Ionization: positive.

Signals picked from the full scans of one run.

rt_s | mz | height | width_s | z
1009 | 406.324 | 5.0e1 | 11 | -
1009 | 579.560 | 4.7e1 | 8 | -
1009 | 583.602 | 3.6e1 | 4 | -
1009 | 547.487 | 3.2e1 | 3 | -
1009 | 478.427 | 1.5e1 | 5 | -
1009 | 752.715 | 1.3e1 | 7 | -
1009 | 616.575 | 6.6e1 | 32 | -
1009 | 644.600 | 5.8e1 | 8 | -
1009 | 607.597 | 4.9e1 | 12 | -
1009 | 496.483 | 3.3e1 | 2 | -
1010 | 676.657 | 5.7e1 | 14 | -
1010 | 659.615 | 4.6e1 | 6 | -
1010 | 690.684 | 3.7e1 | 5 | -
1010 | 732.738 | 2.2e1 | 5 | -
1010 | 722.718 | 2.0e1 | 4 | -
1010 | 507.458 | 1.5e1 | 4 | -
1010 | 500.501 | 1.3e1 | 2 | -
1010 | 102.125 | 1.1e1 | 4 | -
1010 | 512.520 | 5.1e1 | 16 | -
1010 | 551.527 | 4.6e1 | 26 | -
1010 | 702.676 | 4.2e1 | 6 | -
1010 | 569.574 | 3.9e1 | 3 | -
1010 | 484.484 | 2.8e1 | 8 | -
1010 | 511.493 | 2.7e1 | 4 | -
1010 | 589.401 | 1.2e1 | 5 | -
1011 | 563.522 | 5.0e1 | 13 | -
1011 | 633.610 | 4.4e1 | 7 | -
1011 | 770.838 | 2.7e1 | 8 | -
1011 | 443.331 | 2.6e1 | 8 | -
1011 | 355.278 | 2.5e1 | 6 | -
1011 | 497.477 | 2.1e1 | 6 | -
1011 | 625.517 | 2.0e1 | 6 | -
1011 | 545.490 | 1.8e1 | 6 | -
1011 | 751.505 | 1.2e1 | 4 | -
1011 | 663.646 | 4.4e1 | 5 | -
1011 | 583.583 | 3.9e1 | 3 | -
1011 | 498.495 | 3.1e1 | 6 | -
1011 | 146.979 | 3.0e1 | 6 | -
1011 | 627.543 | 2.0e1 | 5 | -
1011 | 708.496 | 1.3e1 | 5 | -
1011 | 906.797 | 1.3e1 | 7 | -
1012 | 522.496 | 5.7e1 | 7 | -
1012 | 635.611 | 4.4e1 | 4 | -
1012 | 546.497 | 4.4e1 | 6 | -
1012 | 549.509 | 3.5e1 | 10 | -
1012 | 541.556 | 2.8e1 | 6 | -
1012 | 705.695 | 2.1e1 | 6 | -
1012 | 678.668 | 5.4e1 | 4 | -
1012 | 563.531 | 3.7e1 | 7 | -
1012 | 518.454 | 3.3e1 | 8 | -
1012 | 694.708 | 3.0e1 | 2 | -
1012 | 559.494 | 2.8e1 | 5 | -
1013 | 129.988 | 3.1e1 | 14 | -
1013 | 716.688 | 2.7e1 | 7 | -
1013 | 509.494 | 2.5e1 | 4 | -
1013 | 527.534 | 2.1e1 | 3 | -
1013 | 486.499 | 1.6e1 | 7 | -
1013 | 620.441 | 1.1e1 | 4 | -
1013 | 610.619 | 6.7e1 | 10 | -
1013 | 510.492 | 4.8e1 | 6 | -
1013 | 577.537 | 4.3e1 | 4 | -
1013 | 589.540 | 3.8e1 | 4 | -
1013 | 601.531 | 3.7e1 | 20 | -
1013 | 558.093 | 3.2e1 | 3 | 1
1013 | 700.672 | 3.0e1 | 9 | -
1013 | 746.750 | 1.5e1 | 5 | -
1013 | 429.308 | 1.4e1 | 3 | -
1014 | 676.668 | 5.4e1 | 5 | -
1014 | 537.515 | 4.6e1 | 7 | -
1014 | 704.681 | 4.1e1 | 4 | -
1014 | 625.657 | 2.6e1 | 4 | -
1014 | 514.535 | 2.3e1 | 3 | -
1014 | 774.779 | 1.5e1 | 8 | -
1014 | 552.179 | 5.8e1 | 5 | 1
1014 | 519.136 | 2.7e1 | 3 | -
1014 | 521.481 | 2.7e1 | 4 | -
1014 | 469.916 | 2.4e1 | 7 | -
1014 | 357.262 | 1.3e1 | 6 | -
1015 | 602.556 | 6.1e1 | 15 | -
1015 | 581.571 | 5.0e1 | 7 | -
1015 | 614.565 | 5.0e1 | 5 | -
1015 | 557.093 | 4.6e1 | 5 | -
1015 | 498.898 | 4.1e1 | 10 | -
1015 | 637.652 | 3.9e1 | 4 | -
1015 | 802.796 | 2.9e1 | 6 | -
1015 | 487.361 | 2.7e1 | 5 | -
1015 | 554.562 | 6.6e1 | 13 | -
1015 | 524.510 | 6.5e1 | 9 | -
1015 | 574.532 | 5.6e1 | 6 | -
1015 | 544.475 | 3.6e1 | 5 | -
1015 | 527.540 | 3.0e1 | 5 | -
1015 | 575.402 | 2.2e1 | 5 | -
1015 | 585.492 | 1.8e1 | 4 | -
1016 | 115.085 | 6.7e1 | 29 | -
1016 | 548.517 | 6.6e1 | 12 | -
1016 | 621.614 | 4.7e1 | 4 | -
1016 | 496.483 | 4.6e1 | 5 | -
1016 | 539.526 | 4.6e1 | 4 | -
1016 | 611.621 | 4.4e1 | 6 | -
1016 | 600.531 | 4.3e1 | 7 | -
1016 | 569.574 | 4.2e1 | 7 | -
1016 | 704.694 | 3.8e1 | 18 | -
1016 | 507.459 | 1.9e1 | 5 | -
1016 | 723.711 | 1.4e1 | 3 | -
1016 | 265.963 | 6.7e1 | 12 | -
1016 | 557.438 | 2.2e1 | 4 | -
1016 | 768.768 | 1.3e1 | 4 | -
1017 | 638.647 | 6.1e1 | 3 | -
1017 | 628.578 | 5.4e1 | 7 | -
1017 | 645.608 | 3.1e1 | 7 | -
1017 | 547.505 | 2.8e1 | 3 | -
1017 | 558.502 | 2.7e1 | 4 | -
1017 | 619.578 | 5.9e1 | 8 | -
1017 | 605.576 | 5.4e1 | 5 | -
1017 | 649.646 | 4.0e1 | 8 | -
1017 | 665.643 | 3.0e1 | 4 | -
1017 | 685.439 | 2.6e1 | 4 | -
1017 | 724.674 | 1.8e1 | 8 | -
1017 | 479.437 | 1.5e1 | 4 | -
1018 | 555.553 | 3.8e1 | 2 | -
1018 | 587.508 | 2.9e1 | 5 | -
1018 | 541.544 | 2.2e1 | 4 | -
1018 | 673.873 | 1.7e1 | 4 | -
1018 | 102.088 | 1.4e1 | 4 | -
1018 | 566.874 | 3.7e1 | 7 | -
1018 | 494.469 | 3.4e1 | 4 | -
1018 | 641.576 | 2.5e1 | 4 | -
1018 | 570.481 | 1.9e1 | 5 | -
1018 | 326.870 | 1.7e1 | 3 | -
1018 | 748.729 | 1.4e1 | 5 | -
1018 | 721.721 | 1.3e1 | 4 | -
1019 | 560.515 | 4.9e1 | 9 | -
1019 | 957.556 | 4.3e1 | 3 | -
1019 | 659.610 | 3.4e1 | 2 | -
1019 | 143.068 | 2.8e1 | 8 | -
1019 | 744.738 | 2.3e1 | 7 | -
1019 | 304.969 | 1.1e1 | 3 | -
1019 | 623.625 | 5.2e1 | 5 | -
1019 | 561.506 | 3.5e1 | 9 | -
1019 | 129.989 | 3.4e1 | 6 | -
1019 | 626.570 | 3.3e1 | 4 | -
1019 | 714.680 | 2.9e1 | 7 | -
1019 | 498.496 | 2.9e1 | 3 | -
1019 | 397.314 | 1.4e1 | 4 | -
1019 | 111.017 | 1.2e1 | 5 | -
1020 | 679.685 | 2.3e1 | 2 | -
1020 | 313.231 | 1.9e1 | 3 | -
1020 | 838.828 | 3.0e1 | 6 | -
1020 | 707.163 | 2.3e1 | 3 | -
1021 | 406.331 | 5.8e1 | 16 | -
1021 | 719.716 | 1.3e1 | 4 | -
1021 | 360.321 | 3.8e1 | 4 | -
1021 | 906.807 | 1.3e1 | 4 | -
1022 | 228.199 | 5.4e1 | 4 | -
1022 | 685.426 | 3.4e1 | 4 | -
1022 | 525.514 | 3.2e1 | 5 | -
1022 | 322.322 | 3.1e1 | 4 | -
1022 | 524.519 | 6.1e1 | 4 | -
1022 | 770.836 | 3.6e1 | 7 | -
1022 | 640.559 | 3.1e1 | 4 | -
1022 | 708.715 | 2.2e1 | 8 | -
1023 | 600.542 | 6.4e1 | 5 | -
1023 | 614.551 | 4.7e1 | 4 | -
1023 | 700.679 | 4.4e1 | 7 | -
1023 | 146.978 | 3.7e1 | 9 | -
1023 | 494.459 | 3.6e1 | 4 | -
1023 | 667.696 | 2.4e1 | 3 | -
1023 | 766.716 | 1.6e1 | 5 | -
1023 | 572.517 | 5.3e1 | 5 | -
1023 | 680.680 | 4.9e1 | 6 | -
1023 | 686.643 | 4.9e1 | 10 | -
1023 | 631.579 | 4.2e1 | 12 | -
1023 | 696.626 | 2.7e1 | 5 | -
1023 | 497.478 | 2.4e1 | 8 | -
1023 | 557.476 | 2.3e1 | 4 | -
1024 | 674.649 | 6.5e1 | 11 | -
1024 | 893.479 | 6.3e1 | 9 | -
1024 | 510.494 | 5.1e1 | 7 | -
1024 | 546.486 | 4.9e1 | 7 | -
1024 | 600.551 | 4.8e1 | 5 | -
1024 | 654.631 | 4.4e1 | 6 | -
1024 | 532.479 | 3.8e1 | 6 | -
1024 | 726.683 | 2.7e1 | 8 | -
1024 | 585.587 | 2.6e1 | 5 | -
1024 | 536.152 | 1.9e1 | 3 | -
1024 | 678.676 | 6.7e1 | 16 | -
1024 | 565.546 | 6.4e1 | 8 | -
1024 | 595.585 | 6.1e1 | 4 | -
1024 | 656.602 | 5.7e1 | 10 | -
1024 | 589.533 | 5.3e1 | 6 | -
1024 | 362.925 | 5.3e1 | 10 | -
1024 | 704.688 | 4.8e1 | 4 | -
1024 | 665.656 | 3.9e1 | 8 | -
1024 | 480.444 | 2.9e1 | 5 | -
1024 | 545.482 | 2.3e1 | 4 | -
1025 | 647.615 | 6.1e1 | 6 | -
1025 | 605.570 | 6.1e1 | 43 | -
1025 | 666.666 | 5.8e1 | 10 | -
1025 | 1028.553 | 4.2e1 | 6 | -
1025 | 643.582 | 3.4e1 | 9 | -
1025 | 651.861 | 1.8e1 | 6 | -
1025 | 635.626 | 5.9e1 | 11 | -
1025 | 634.875 | 5.1e1 | 4 | -
1025 | 546.496 | 5.0e1 | 11 | -
1025 | 611.611 | 4.6e1 | 3 | -
1025 | 575.516 | 4.4e1 | 5 | -
1025 | 653.679 | 3.4e1 | 8 | -
1025 | 699.638 | 2.6e1 | 7 | -
1025 | 663.464 | 2.2e1 | 4 | -
1025 | 543.462 | 2.1e1 | 2 | -
1026 | 574.525 | 7.1e1 | 8 | -
1026 | 672.637 | 6.6e1 | 7 | -
1026 | 591.564 | 6.3e1 | 4 | -
1026 | 609.612 | 5.6e1 | 5 | -
1026 | 649.635 | 4.9e1 | 7 | -
1026 | 668.616 | 4.9e1 | 5 | -
1026 | 575.527 | 4.8e1 | 10 | -
1026 | 570.588 | 4.7e1 | 14 | -
1026 | 549.518 | 4.6e1 | 7 | -
1026 | 701.665 | 4.0e1 | 3 | -
1026 | 518.464 | 2.9e1 | 7 | -
1026 | 466.435 | 2.7e1 | 7 | -
1026 | 802.780 | 2.6e1 | 5 | -
1026 | 870.767 | 2.2e1 | 3 | -
1026 | 676.678 | 5.7e1 | 4 | -
1026 | 512.509 | 5.5e1 | 14 | -
1026 | 631.588 | 4.8e1 | 6 | -
1026 | 537.510 | 4.1e1 | 3 | -
1026 | 770.844 | 3.9e1 | 5 | -
1026 | 732.731 | 3.8e1 | 6 | -
1026 | 703.673 | 2.8e1 | 10 | -
1026 | 468.453 | 2.3e1 | 8 | -
1026 | 708.730 | 2.2e1 | 4 | -
1026 | 186.147 | 1.9e1 | 4 | -
1026 | 485.486 | 1.8e1 | 4 | -
1026 | 909.800 | 1.3e1 | 4 | -
1027 | 526.530 | 7.1e1 | 3 | -
1027 | 593.570 | 6.8e1 | 16 | -
1027 | 603.561 | 5.6e1 | 5 | -
1027 | 339.344 | 5.1e1 | 3 | -
1027 | 663.651 | 5.0e1 | 5 | -
1027 | 675.652 | 4.9e1 | 3 | -
1027 | 601.545 | 4.8e1 | 7 | -
1027 | 704.703 | 4.5e1 | 8 | -
1027 | 639.650 | 4.1e1 | 12 | -
1027 | 691.691 | 3.4e1 | 8 | -
1027 | 682.618 | 3.0e1 | 7 | -
1027 | 486.502 | 2.2e1 | 4 | -
1027 | 457.337 | 1.2e1 | 3 | -
1027 | 649.646 | 5.6e1 | 9 | -
1027 | 535.497 | 4.2e1 | 11 | -
1027 | 714.683 | 4.1e1 | 5 | -
1027 | 547.498 | 3.7e1 | 3 | -
1027 | 399.314 | 3.3e1 | 5 | -
1027 | 729.694 | 2.4e1 | 5 | -
1027 | 483.479 | 1.7e1 | 6 | -
1027 | 787.816 | 1.7e1 | 6 | -
1027 | 499.513 | 1.5e1 | 8 | -
1028 | 498.898 | 6.2e1 | 16 | -
1028 | 496.479 | 5.1e1 | 13 | -
1028 | 406.324 | 4.5e1 | 21 | -
1028 | 146.984 | 3.4e1 | 5 | -
1028 | 452.407 | 1.8e1 | 4 | -
1028 | 607.595 | 6.6e1 | 3 | -
1028 | 647.623 | 6.4e1 | 14 | -
1028 | 642.601 | 5.8e1 | 3 | -
1028 | 617.572 | 5.6e1 | 23 | -
1028 | 556.566 | 5.1e1 | 8 | -
1028 | 802.793 | 3.7e1 | 5 | -
1028 | 685.636 | 3.0e1 | 6 | -
1028 | 517.422 | 2.6e1 | 3 | -
1028 | 870.775 | 2.2e1 | 4 | -
1028 | 749.769 | 1.7e1 | 5 | -
1028 | 527.408 | 1.4e1 | 3 | -
1029 | 512.513 | 5.6e1 | 12 | -
1029 | 634.866 | 5.5e1 | 3 | -
1029 | 399.307 | 3.2e1 | 3 | -
1029 | 533.473 | 3.1e1 | 6 | -
1029 | 974.812 | 2.7e1 | 8 | -
1029 | 186.143 | 1.5e1 | 3 | -
1029 | 270.975 | 1.3e1 | 3 | -
1029 | 560.514 | 6.3e1 | 7 | -
1029 | 770.821 | 5.6e1 | 5 | -
1029 | 508.478 | 5.3e1 | 12 | -
1029 | 700.667 | 5.1e1 | 9 | -
1029 | 537.517 | 4.4e1 | 7 | -
1029 | 587.520 | 4.1e1 | 11 | -
1029 | 170.092 | 1.2e1 | 4 | -
1030 | 526.524 | 7.1e1 | 20 | -
1030 | 619.593 | 6.8e1 | 14 | -
1030 | 577.542 | 6.3e1 | 16 | -
1030 | 551.528 | 5.9e1 | 14 | -
1030 | 532.474 | 4.8e1 | 10 | -
1030 | 484.480 | 3.4e1 | 10 | -
1030 | 464.412 | 1.6e1 | 7 | -
1030 | 503.426 | 1.4e1 | 5 | -
1030 | 628.570 | 6.2e1 | 4 | -
1030 | 566.885 | 6.1e1 | 6 | -
1030 | 579.566 | 5.8e1 | 8 | -
1030 | 539.538 | 5.3e1 | 5 | -
1030 | 498.494 | 5.0e1 | 7 | -
1030 | 542.537 | 4.8e1 | 6 | -
1030 | 549.509 | 4.8e1 | 4 | -
1030 | 523.501 | 4.0e1 | 10 | -
1030 | 705.706 | 3.9e1 | 4 | -
1030 | 585.512 | 3.6e1 | 12 | -
1030 | 571.487 | 3.5e1 | 4 | -
1030 | 877.835 | 2.2e1 | 6 | -
1030 | 326.873 | 2.1e1 | 4 | -
1030 | 457.338 | 1.6e1 | 3 | -
1030 | 217.102 | 1.6e1 | 8 | -
1031 | 591.554 | 6.4e1 | 3 | -
1031 | 534.492 | 6.2e1 | 4 | -
1031 | 651.646 | 6.1e1 | 7 | -
1031 | 656.609 | 5.2e1 | 5 | -
1031 | 506.465 | 5.0e1 | 15 | -
1031 | 716.697 | 4.3e1 | 11 | -
1031 | 535.488 | 4.0e1 | 9 | -
1031 | 730.718 | 3.9e1 | 11 | -
1031 | 625.518 | 2.7e1 | 6 | -
1031 | 570.459 | 2.5e1 | 9 | -
1031 | 809.847 | 2.4e1 | 6 | -
1031 | 721.729 | 2.2e1 | 5 | -
1031 | 571.599 | 2.1e1 | 4 | -
1031 | 495.460 | 1.7e1 | 4 | -
1031 | 680.688 | 5.1e1 | 6 | -
1031 | 553.535 | 4.8e1 | 6 | -
1031 | 677.658 | 4.1e1 | 9 | -
1031 | 558.497 | 3.8e1 | 5 | -
1031 | 482.463 | 3.7e1 | 7 | -
1031 | 673.892 | 2.9e1 | 5 | -
1031 | 504.440 | 2.3e1 | 3 | -
1032 | 510.496 | 6.8e1 | 11 | -
1032 | 547.488 | 4.3e1 | 8 | -
1032 | 615.534 | 4.1e1 | 3 | -
1032 | 673.631 | 3.8e1 | 7 | -
1032 | 587.531 | 3.1e1 | 4 | -
1032 | 746.740 | 2.6e1 | 8 | -
1032 | 870.753 | 2.5e1 | 4 | -
1032 | 186.151 | 1.7e1 | 2 | -
1033 | 670.633 | 5.5e1 | 6 | -
1033 | 631.599 | 5.1e1 | 8 | -
1033 | 587.514 | 3.4e1 | 5 | -
1033 | 693.692 | 3.1e1 | 4 | -
1033 | 666.831 | 2.0e1 | 3 | -
1033 | 584.595 | 5.8e1 | 6 | -
1033 | 642.584 | 5.7e1 | 4 | -
1033 | 469.916 | 4.5e1 | 5 | -
1033 | 659.620 | 4.4e1 | 7 | -
1033 | 838.819 | 3.5e1 | 7 | -
1033 | 530.472 | 2.6e1 | 7 | -
1033 | 466.438 | 2.5e1 | 4 | -
1033 | 500.520 | 2.3e1 | 5 | -
1034 | 690.682 | 7.1e1 | 9 | -
1034 | 563.532 | 5.5e1 | 4 | -
1034 | 589.537 | 5.2e1 | 11 | -
1034 | 569.570 | 4.1e1 | 4 | -
1034 | 698.651 | 3.8e1 | 13 | -
1034 | 575.395 | 3.6e1 | 6 | -
1034 | 635.617 | 7.1e1 | 11 | -
1034 | 614.559 | 5.7e1 | 5 | -
1034 | 560.508 | 5.5e1 | 6 | -
1034 | 443.327 | 4.7e1 | 9 | -
1034 | 575.527 | 4.7e1 | 5 | -
1034 | 684.642 | 4.7e1 | 4 | -
1034 | 555.554 | 4.1e1 | 4 | -
1034 | 714.680 | 3.7e1 | 11 | -
1034 | 518.469 | 3.6e1 | 5 | -
1034 | 447.905 | 2.6e1 | 3 | -
1035 | 546.491 | 5.3e1 | 4 | -
1035 | 535.498 | 3.8e1 | 4 | -
1035 | 679.677 | 3.7e1 | 5 | -
1035 | 605.897 | 3.5e1 | 13 | -
1035 | 494.458 | 3.5e1 | 7 | -
1035 | 393.293 | 3.0e1 | 3 | -
1035 | 706.482 | 1.9e1 | 3 | -
1035 | 745.735 | 1.8e1 | 6 | -
1035 | 487.362 | 5.5e1 | 6 | -
1035 | 614.542 | 5.4e1 | 4 | -
1035 | 656.597 | 4.8e1 | 6 | -
1035 | 629.563 | 4.6e1 | 9 | -
1035 | 741.863 | 2.7e1 | 6 | -
1036 | 686.659 | 7.2e1 | 14 | -
1036 | 666.675 | 6.2e1 | 8 | -
1036 | 702.413 | 4.9e1 | 5 | -
1036 | 469.928 | 4.5e1 | 4 | -
1036 | 702.681 | 4.5e1 | 4 | -
1036 | 1083.758 | 4.4e1 | 4 | 1
1036 | 774.548 | 1.9e1 | 4 | -
1036 | 577.541 | 6.8e1 | 17 | -
1036 | 672.629 | 6.6e1 | 23 | -
1036 | 634.871 | 5.5e1 | 6 | -
1036 | 692.686 | 5.4e1 | 6 | -
1036 | 572.507 | 5.1e1 | 10 | -
1036 | 679.684 | 3.9e1 | 8 | -
1036 | 129.991 | 3.9e1 | 8 | -
1036 | 777.515 | 3.8e1 | 4 | 1
1036 | 747.515 | 3.8e1 | 8 | -
1036 | 748.531 | 3.4e1 | 5 | -
1036 | 680.708 | 3.0e1 | 4 | -
